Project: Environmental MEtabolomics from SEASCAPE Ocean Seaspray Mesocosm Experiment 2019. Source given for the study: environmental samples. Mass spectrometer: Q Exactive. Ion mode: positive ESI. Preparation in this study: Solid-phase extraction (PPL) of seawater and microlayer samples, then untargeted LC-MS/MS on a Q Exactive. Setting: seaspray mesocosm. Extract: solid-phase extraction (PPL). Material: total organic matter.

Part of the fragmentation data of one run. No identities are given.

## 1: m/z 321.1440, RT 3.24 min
231.1582 = 15 / 259.1533 = 8 / 261.1264 = 10 / 275.1048 = 9 / 275.1421 = 10 /
277.1576 = 9 / 289.1208 = 17 / 289.1568 = 7 / 303.0999 = 7 / 303.1404 = 100

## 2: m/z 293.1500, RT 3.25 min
231.1490 = 4 / 233.0920 = 4 / 247.1116 = 5 / 247.1463 = 4 / 248.1281 = 4 /
261.1231 = 14 / 265.1567 = 3 / 275.1039 = 8 / 275.1400 = 28 / 293.1516 = 100

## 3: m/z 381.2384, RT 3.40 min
105.0697 = 13 / 119.0855 = 8 / 201.1633 = 5 / 229.1584 = 13 / 246.1850 = 13 /
319.2018 = 100 / 327.2064 = 6 / 363.1602 = 10 / 363.2281 = 74 / 381.2407 = 71

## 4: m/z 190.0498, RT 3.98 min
162.0551 = 100 / 190.0501 = 85

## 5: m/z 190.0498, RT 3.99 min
162.0550 = 100 / 190.0501 = 86

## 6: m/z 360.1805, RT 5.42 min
98.0597 = 1 / 102.0546 = 2 / 146.0718 = 1 / 182.1179 = 1 / 258.1118 = 1 /
300.1312 = 1 / 314.1434 = 2 / 342.1377 = 2 / 342.1737 = 2 / 360.1830 = 100

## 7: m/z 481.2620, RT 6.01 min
437.2376 = 1 / 481.2624 = 100

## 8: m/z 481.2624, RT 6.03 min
480.2427 = 12 / 481.1765 = 5 / 481.2036 = 5 / 481.2623 = 100

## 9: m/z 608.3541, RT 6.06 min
89.0597 = 36 / 133.0857 = 30 / 572.3355 = 42 / 590.3611 = 100

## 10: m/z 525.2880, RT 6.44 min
481.2772 = 100

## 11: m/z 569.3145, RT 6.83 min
568.3143 = 9 / 569.2025 = 5 / 569.2466 = 14 / 569.3350 = 100 / 569.4254 = 4

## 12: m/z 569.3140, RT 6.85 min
568.3146 = 2 / 569.2034 = 6 / 569.2472 = 14 / 569.3354 = 100 / 569.4258 = 4

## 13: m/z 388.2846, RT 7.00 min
93.0697 = 12 / 112.1121 = 65 / 119.0857 = 13 / 138.1277 = 22 / 146.0968 = 14 /
178.1584 = 12 / 192.1744 = 13 / 273.0937 = 19 / 326.2845 = 92 / 370.2743 = 100

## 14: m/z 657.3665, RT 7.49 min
656.3770 = 3 / 657.2293 = 6 / 657.2861 = 19 / 657.3984 = 100 / 657.5045 = 5

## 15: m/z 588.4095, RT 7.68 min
588.2933 = 6 / 588.3354 = 10 / 588.4285 = 100

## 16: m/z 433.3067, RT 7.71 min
110.0964 = 9 / 150.1280 = 11 / 156.1021 = 23 / 161.1326 = 11 / 170.1180 = 27 /
196.1340 = 20 / 203.1439 = 15 / 214.1433 = 8 / 415.2966 = 70 / 433.3090 = 100

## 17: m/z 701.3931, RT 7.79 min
701.2442 = 7 / 701.3022 = 16 / 701.4266 = 100

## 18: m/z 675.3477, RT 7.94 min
176.1070 = 100 / 177.1151 = 11 / 206.1176 = 20 / 234.1126 = 12 / 601.2738 = 9 /
601.3720 = 60

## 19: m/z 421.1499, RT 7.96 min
255.1006 = 8 / 315.1258 = 9 / 325.1109 = 8 / 329.1119 = 12 / 343.1280 = 18 /
361.1313 = 12 / 389.1319 = 8 / 389.1759 = 13 / 403.1479 = 9 / 421.1530 = 100

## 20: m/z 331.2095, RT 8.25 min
229.1828 = 2 / 331.2102 = 100

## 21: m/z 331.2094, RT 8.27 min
229.1828 = 2 / 331.2102 = 100

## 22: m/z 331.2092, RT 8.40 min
229.1828 = 1 / 331.2098 = 100

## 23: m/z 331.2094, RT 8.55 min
229.1826 = 2 / 331.2104 = 100

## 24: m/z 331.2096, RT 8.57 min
211.1110 = 1 / 214.1580 = 1 / 229.1825 = 2 / 271.1052 = 1 / 271.1343 = 1 /
285.1482 = 1 / 299.1375 = 1 / 313.1473 = 1 / 331.2110 = 100

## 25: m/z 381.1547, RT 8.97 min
161.0965 = 11 / 215.1079 = 13 / 243.1024 = 13 / 247.0976 = 11 / 257.1189 = 11 /
303.1333 = 11 / 321.1438 = 13 / 345.0549 = 12 / 349.1367 = 16 / 381.1509 = 100

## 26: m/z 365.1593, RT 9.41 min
189.0915 = 22 / 227.1077 = 24 / 241.1221 = 28 / 245.1161 = 27 / 255.1018 = 20 /
259.1334 = 24 / 287.1262 = 27 / 301.1451 = 20 / 305.1430 = 32 / 365.1546 = 100

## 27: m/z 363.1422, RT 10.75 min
215.1071 = 10 / 229.1228 = 8 / 243.1021 = 11 / 243.1384 = 9 / 257.1173 = 8 /
271.1317 = 8 / 303.1238 = 10 / 303.1556 = 8 / 345.1703 = 8 / 363.1469 = 100

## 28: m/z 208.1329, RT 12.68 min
149.0227 = 2 / 150.0269 = 5 / 164.0415 = 2 / 165.0784 = 1 / 190.0315 = 1 /
193.1008 = 5 / 208.1337 = 100

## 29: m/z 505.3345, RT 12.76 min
505.2428 = 6 / 505.2764 = 10 / 505.3355 = 100 / 505.4275 = 3

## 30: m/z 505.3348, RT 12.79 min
505.2429 = 6 / 505.2766 = 10 / 505.3502 = 100 / 505.4275 = 3

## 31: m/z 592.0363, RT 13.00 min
96.0806 = 6 / 110.0962 = 3 / 210.1046 = 4 / 258.1256 = 15 / 336.1715 = 3 /
354.1394 = 8 / 356.1338 = 4 / 372.1494 = 100 / 373.1534 = 5 / 374.1467 = 39

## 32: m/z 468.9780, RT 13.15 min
169.0133 = 28 / 174.0677 = 61 / 175.0753 = 19 / 186.0160 = 10 / 300.9720 = 4 /
324.0625 = 3 / 326.9514 = 6 / 341.0656 = 2 / 342.0723 = 2 / 468.9782 = 100

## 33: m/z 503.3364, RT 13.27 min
175.1481 = 43 / 189.1639 = 59 / 217.1588 = 46 / 231.1380 = 43 / 267.1592 = 75 /
421.3111 = 43 / 437.3040 = 41 / 449.3054 = 55 / 457.3309 = 47 / 467.3168 = 100

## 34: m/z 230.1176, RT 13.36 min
72.0443 = 94 / 157.0650 = 4 / 185.0600 = 100 / 230.1192 = 50

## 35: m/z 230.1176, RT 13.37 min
72.0443 = 91 / 157.0652 = 4 / 185.0601 = 100 / 230.1191 = 50

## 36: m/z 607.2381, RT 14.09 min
129.0522 = 14 / 149.0229 = 11 / 193.0500 = 9 / 227.0527 = 100 / 228.0560 = 6 /
305.1017 = 6 / 325.1258 = 67 / 393.1150 = 21 / 403.1734 = 27 / 491.1655 = 25

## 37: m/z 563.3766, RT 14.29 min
140.1066 = 100

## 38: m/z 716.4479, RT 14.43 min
274.9506 = 26 / 328.2039 = 23 / 416.2625 = 77 / 455.7587 = 26 / 458.3005 = 100 /
490.7326 = 28 / 586.4076 = 65 / 615.6923 = 27 / 644.8660 = 25 / 698.4761 = 45

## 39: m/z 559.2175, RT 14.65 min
149.0235 = 100 / 193.0497 = 59 / 199.0755 = 21 / 217.0860 = 25 / 255.0865 = 13 /
281.1020 = 13 / 341.0658 = 32 / 359.0762 = 14 / 385.0921 = 36 / 429.1182 = 24

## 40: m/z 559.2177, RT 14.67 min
149.0235 = 100 / 193.0498 = 56 / 199.0756 = 22 / 217.0862 = 24 / 255.0868 = 13 /
281.1023 = 14 / 341.0659 = 34 / 359.0763 = 14 / 385.0923 = 36 / 429.1183 = 25

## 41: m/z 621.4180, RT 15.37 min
193.0483 = 100

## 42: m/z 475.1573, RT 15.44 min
95.0853 = 4 / 104.1068 = 5 / 119.0854 = 4 / 121.0645 = 4 / 133.1010 = 4 /
151.0751 = 5 / 199.0966 = 6 / 217.0848 = 4 / 345.1344 = 6 / 475.1541 = 100

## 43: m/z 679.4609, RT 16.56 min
206.4806 = 100

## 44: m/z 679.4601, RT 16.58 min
644.5590 = 100

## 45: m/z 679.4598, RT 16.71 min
206.4750 = 100

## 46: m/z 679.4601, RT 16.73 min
149.0236 = 100

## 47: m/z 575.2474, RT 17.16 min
149.0229 = 16 / 217.0859 = 17 / 225.0734 = 100 / 323.1466 = 45 / 351.1455 = 13 /
373.1617 = 31 / 391.1349 = 30 / 391.1799 = 16 / 489.1866 = 31 / 575.2505 = 80

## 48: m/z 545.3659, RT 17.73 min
184.0732 = 75 / 185.0766 = 18 / 503.2614 = 11 / 503.3191 = 100 / 504.3375 = 30

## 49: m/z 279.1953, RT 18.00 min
145.1011 = 36 / 159.1167 = 28 / 163.1117 = 88 / 191.1065 = 33 / 201.1637 = 37 /
205.1586 = 28 / 219.1742 = 100 / 229.1584 = 38 / 247.1692 = 66 / 279.1971 = 57

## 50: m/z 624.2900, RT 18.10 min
156.1019 = 29 / 184.0734 = 5 / 434.2635 = 11 / 452.2855 = 11 / 490.2909 = 10 /
508.3162 = 37 / 525.3336 = 12 / 526.2134 = 6 / 526.2495 = 11 / 526.3296 = 100

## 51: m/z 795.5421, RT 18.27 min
104.1069 = 100

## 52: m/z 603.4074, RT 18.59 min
561.3606 = 100 / 562.3641 = 33

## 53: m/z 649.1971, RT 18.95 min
139.0731 = 13 / 155.0679 = 10 / 213.1096 = 7 / 271.1515 = 8 / 371.2398 = 7 /
387.2359 = 7 / 429.2820 = 20 / 485.3099 = 7 / 487.2680 = 8 / 487.3242 = 100

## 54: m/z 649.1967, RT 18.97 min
139.0729 = 13 / 155.0681 = 10 / 213.1100 = 7 / 271.1520 = 11 / 371.2403 = 6 /
387.2364 = 7 / 429.2825 = 20 / 485.3088 = 7 / 487.2678 = 8 / 487.3243 = 100

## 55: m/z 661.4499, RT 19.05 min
184.0723 = 45 / 619.4255 = 100

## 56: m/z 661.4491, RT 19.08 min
184.0736 = 48 / 619.4235 = 100 / 620.4231 = 23

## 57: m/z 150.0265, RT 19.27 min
65.0381 = 1 / 66.0417 = 1 / 94.0367 = 1 / 112.0472 = 1 / 121.0286 = 2 /
122.0317 = 13 / 150.0269 = 100

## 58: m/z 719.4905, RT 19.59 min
69.9039 = 41 / 70.0649 = 40 / 92.0719 = 41 / 115.0867 = 67 / 184.0740 = 56 /
227.1097 = 41 / 395.2222 = 38 / 677.4769 = 100

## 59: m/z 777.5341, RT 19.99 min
87.0777 = 60 / 184.0731 = 100 / 229.9922 = 60 / 248.9245 = 56 / 304.3499 = 56 /
385.9120 = 58 / 389.2045 = 57 / 440.8885 = 65 / 472.1751 = 59 / 685.7332 = 56

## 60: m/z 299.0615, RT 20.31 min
97.1019 = 54 / 173.0955 = 56 / 225.1288 = 62 / 239.1427 = 100 / 239.1798 = 98 /
271.1476 = 83 / 284.1195 = 61 / 284.1554 = 61 / 288.0004 = 58 / 290.0182 = 55
